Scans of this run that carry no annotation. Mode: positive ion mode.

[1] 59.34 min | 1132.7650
* mz:264.2929, height:76
* mz:616.7394, height:103
* mz:628.7321, height:857
* mz:630.7317, height:107
* mz:646.7101, height:1000
* mz:647.3662, height:52
* mz:790.7936, height:41
* mz:808.7599, height:147
* mz:970.8597, height:358

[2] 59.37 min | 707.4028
* mz:184.0755, height:111
* mz:322.0575, height:316
* mz:333.3773, height:286
* mz:351.3940, height:1000
* mz:352.1063, height:43
* mz:565.7380, height:41
* mz:587.6610, height:68
* mz:609.6139, height:135
* mz:688.8374, height:56
* mz:690.3164, height:635

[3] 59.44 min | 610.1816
* mz:149.0446, height:159
* mz:167.0551, height:64
* mz:221.0841, height:253
* mz:239.0946, height:172
* mz:281.0507, height:121
* mz:285.0091, height:297
* mz:299.0611, height:226
* mz:344.9760, height:53
* mz:355.0693, height:1000
* mz:400.9839, height:100
* mz:415.0358, height:104
* mz:418.9945, height:92

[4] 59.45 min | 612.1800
* mz:149.0445, height:263
* mz:221.0838, height:305
* mz:223.0802, height:118
* mz:239.0944, height:192
* mz:281.0502, height:116
* mz:285.0088, height:270
* mz:286.0089, height:126
* mz:287.0061, height:202
* mz:299.0609, height:203
* mz:301.0581, height:158
* mz:355.0691, height:647
* mz:356.0696, height:425
* mz:357.0664, height:1000
* mz:417.0329, height:124

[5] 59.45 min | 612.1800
* mz:221.0557, height:50
* mz:281.0629, height:50
* mz:283.1662, height:40
* mz:355.1169, height:653
* mz:356.1346, height:533
* mz:357.1003, height:1000
* mz:371.1096, height:39
* mz:372.1305, height:31
* mz:373.1240, height:65
* mz:579.1899, height:90
* mz:595.2286, height:48

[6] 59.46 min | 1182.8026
* mz:597.7721, height:127
* mz:620.0194, height:118
* mz:642.6424, height:161
* mz:678.7426, height:106
* mz:680.7770, height:111
* mz:696.7529, height:1000
* mz:809.7085, height:133
* mz:815.1018, height:141
* mz:858.3154, height:163
* mz:858.9753, height:324
* mz:1020.8838, height:658
* mz:1021.7428, height:256
* mz:1147.0566, height:145
* mz:1165.0225, height:653

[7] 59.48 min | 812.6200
* mz:184.0433, height:1000
* mz:185.0253, height:45
* mz:208.0145, height:37
* mz:605.7009, height:53
* mz:627.7457, height:62
* mz:629.6692, height:38
* mz:725.5980, height:71
* mz:752.6885, height:70
* mz:753.6722, height:231
* mz:754.7097, height:119
* mz:794.7010, height:95

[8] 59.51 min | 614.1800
* mz:149.0445, height:213
* mz:221.0839, height:192
* mz:222.0838, height:116
* mz:223.0801, height:226
* mz:239.0939, height:116
* mz:241.0910, height:143
* mz:285.0083, height:161
* mz:287.0059, height:310
* mz:301.0578, height:216
* mz:355.0686, height:189
* mz:356.0692, height:281
* mz:357.0665, height:1000
* mz:358.0664, height:475
* mz:359.0643, height:615

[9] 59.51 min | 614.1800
* mz:221.0960, height:39
* mz:223.1293, height:46
* mz:283.0891, height:50
* mz:355.1592, height:200
* mz:356.1452, height:306
* mz:357.1391, height:1000
* mz:358.1221, height:554
* mz:359.1236, height:609
* mz:373.1696, height:57
* mz:374.2240, height:31
* mz:375.2071, height:32
* mz:581.2067, height:104
* mz:597.0718, height:78

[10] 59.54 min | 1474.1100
* mz:364.2960, height:59
* mz:365.3512, height:32
* mz:390.4129, height:45
* mz:392.2714, height:59
* mz:587.7371, height:32
* mz:605.6440, height:1000
* mz:728.6943, height:447
* mz:746.6282, height:574
* mz:969.0117, height:84
* mz:994.7856, height:48
* mz:996.9141, height:44

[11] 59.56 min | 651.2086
* mz:265.3104, height:70
* mz:280.8960, height:99
* mz:380.6684, height:97
* mz:552.7751, height:151
* mz:573.5703, height:71
* mz:590.5970, height:154
* mz:591.6655, height:124
* mz:593.5201, height:71
* mz:595.6832, height:214
* mz:602.7228, height:74
* mz:605.8664, height:87
* mz:632.7844, height:1000
* mz:633.6240, height:865
* mz:634.5524, height:142

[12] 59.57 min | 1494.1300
* mz:95.0854, height:63
* mz:184.0733, height:42
* mz:265.2521, height:55
* mz:308.2960, height:34
* mz:605.5466, height:685
* mz:606.5513, height:1000
* mz:607.5546, height:456
* mz:611.1790, height:32
* mz:1195.8348, height:33
* mz:1268.1283, height:69

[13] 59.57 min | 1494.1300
* mz:605.6689, height:690
* mz:606.6543, height:1000
* mz:607.6415, height:457
* mz:746.6487, height:405
* mz:747.6880, height:575
* mz:748.6555, height:334

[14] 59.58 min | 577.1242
* mz:221.0498, height:586
* mz:264.2770, height:791
* mz:281.0583, height:312
* mz:282.3291, height:102
* mz:292.3075, height:46
* mz:355.0954, height:728
* mz:415.0800, height:396
* mz:489.1823, height:268
* mz:517.6192, height:40
* mz:546.7220, height:122
* mz:547.6740, height:64
* mz:558.6713, height:1000
* mz:559.7116, height:479
* mz:560.4863, height:45

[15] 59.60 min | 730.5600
* mz:338.2858, height:134
* mz:339.3109, height:154
* mz:340.2922, height:139
* mz:364.3116, height:750
* mz:365.2984, height:991
* mz:366.3040, height:590
* mz:390.3107, height:425
* mz:391.3106, height:625
* mz:392.3242, height:728
* mz:393.3304, height:659
* mz:394.3294, height:250
* mz:589.6210, height:1000
* mz:711.7133, height:409
* mz:712.6638, height:462

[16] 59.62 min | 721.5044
* mz:141.1044, height:69
* mz:184.0727, height:1000
* mz:185.0781, height:122
* mz:280.2975, height:157
* mz:306.6646, height:70
* mz:495.2596, height:142
* mz:551.3281, height:215
* mz:605.5235, height:96
* mz:606.5272, height:92
* mz:607.3920, height:297
* mz:611.1808, height:122
* mz:611.6177, height:59
* mz:652.0832, height:59
* mz:699.3226, height:62

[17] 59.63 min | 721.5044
* mz:184.1146, height:367
* mz:185.0933, height:73
* mz:280.2397, height:44
* mz:580.6345, height:119
* mz:607.3564, height:50
* mz:608.7202, height:41
* mz:663.5756, height:1000
* mz:664.2419, height:81
* mz:664.9723, height:36
* mz:704.4680, height:59
* mz:705.6196, height:85
* mz:706.5229, height:32

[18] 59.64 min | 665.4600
* mz:439.2013, height:41
* mz:440.2072, height:97
* mz:441.2088, height:92
* mz:495.2620, height:117
* mz:496.2677, height:741
* mz:497.2705, height:1000
* mz:551.3269, height:35
* mz:552.3295, height:428
* mz:553.3331, height:891
* mz:605.5311, height:44
* mz:608.3914, height:57
* mz:609.3979, height:245

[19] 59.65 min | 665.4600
* mz:552.4274, height:65
* mz:553.4003, height:132
* mz:608.5386, height:257
* mz:609.4643, height:1000
* mz:610.1654, height:59

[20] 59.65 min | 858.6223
* mz:194.9984, height:158
* mz:196.1193, height:1000
* mz:673.6852, height:140

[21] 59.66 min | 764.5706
* mz:184.0509, height:248
* mz:185.0414, height:86
* mz:264.3087, height:508
* mz:579.6830, height:61
* mz:584.6890, height:1000
* mz:586.6992, height:139
* mz:602.6884, height:290
* mz:609.5507, height:45
* mz:623.6487, height:117
* mz:663.5615, height:267
* mz:664.5962, height:266
* mz:665.5656, height:616
* mz:720.6427, height:53
* mz:746.7729, height:44

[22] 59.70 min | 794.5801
* mz:112.8464, height:40
* mz:120.9658, height:508
* mz:123.1188, height:44
* mz:145.9985, height:54
* mz:164.0077, height:1000
* mz:184.0729, height:550
* mz:437.1460, height:40
* mz:441.2432, height:55
* mz:510.8286, height:53
* mz:595.9230, height:43
* mz:631.4031, height:43
* mz:631.5635, height:815
* mz:653.5457, height:964
* mz:751.5195, height:148

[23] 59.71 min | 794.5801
* mz:653.6838, height:648
* mz:663.6287, height:60
* mz:664.5172, height:59
* mz:671.7513, height:53
* mz:735.6172, height:134
* mz:751.5961, height:1000
* mz:752.4623, height:30
* mz:776.6746, height:36

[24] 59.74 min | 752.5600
* mz:361.3121, height:286
* mz:363.3346, height:120
* mz:364.3803, height:91
* mz:389.3548, height:44
* mz:390.3292, height:481
* mz:391.4480, height:48
* mz:392.3668, height:1000
* mz:393.1788, height:31
* mz:665.7094, height:37
* mz:708.6493, height:37
* mz:709.7117, height:57
* mz:734.6312, height:281

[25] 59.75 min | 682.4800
* mz:205.2524, height:70
* mz:287.2991, height:95
* mz:339.4139, height:111
* mz:409.3135, height:50
* mz:442.3858, height:64
* mz:462.9666, height:61
* mz:502.7180, height:74
* mz:600.7245, height:80
* mz:607.5510, height:127
* mz:623.6849, height:67
* mz:624.8383, height:53
* mz:627.0222, height:56
* mz:664.7224, height:777
* mz:665.5756, height:1000

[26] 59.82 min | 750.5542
* mz:185.0209, height:34
* mz:359.3976, height:47
* mz:390.4789, height:444
* mz:590.6997, height:90
* mz:606.5216, height:39
* mz:607.6797, height:499
* mz:608.7703, height:85
* mz:609.7485, height:860
* mz:626.9255, height:123
* mz:663.5890, height:971
* mz:705.4805, height:56
* mz:707.5931, height:1000
* mz:732.8839, height:52
* mz:733.6559, height:76

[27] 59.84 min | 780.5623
* mz:389.6872, height:77
* mz:390.3683, height:1000
* mz:391.3870, height:509
* mz:392.4079, height:60
* mz:416.3411, height:85
* mz:419.4555, height:35
* mz:639.7430, height:200
* mz:663.5820, height:32
* mz:664.4926, height:33
* mz:665.6558, height:45
* mz:721.7026, height:32
* mz:762.8210, height:230

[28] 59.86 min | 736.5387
* mz:184.0729, height:444
* mz:185.0769, height:68
* mz:186.0772, height:49
* mz:266.2838, height:1000
* mz:292.2993, height:347
* mz:327.0678, height:33
* mz:495.2608, height:132
* mz:551.3278, height:183
* mz:552.3331, height:60
* mz:607.3888, height:83

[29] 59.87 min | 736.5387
* mz:184.0320, height:78
* mz:266.3069, height:248
* mz:292.3072, height:115
* mz:607.5240, height:37
* mz:663.5138, height:1000
* mz:664.5492, height:460
* mz:701.8052, height:32

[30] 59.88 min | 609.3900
* mz:440.2061, height:83
* mz:441.2095, height:83
* mz:495.2550, height:100
* mz:496.2699, height:472
* mz:497.2707, height:1000
* mz:551.3087, height:43
* mz:552.3306, height:145
* mz:553.3333, height:771
* mz:609.3932, height:179

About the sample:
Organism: Homo sapiens
Acquired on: LTQ Orbitrap Velos
Preparation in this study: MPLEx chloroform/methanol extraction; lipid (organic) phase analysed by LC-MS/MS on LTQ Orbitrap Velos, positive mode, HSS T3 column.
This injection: time: 48 h; material: primary human airway epithelial cells; treatment: mock infection; method: lipidomics, positive mode, LTQ Orbitrap Velos, HSS T3 column; extract: MPLEx chloroform/methanol, organic phase
Dataset: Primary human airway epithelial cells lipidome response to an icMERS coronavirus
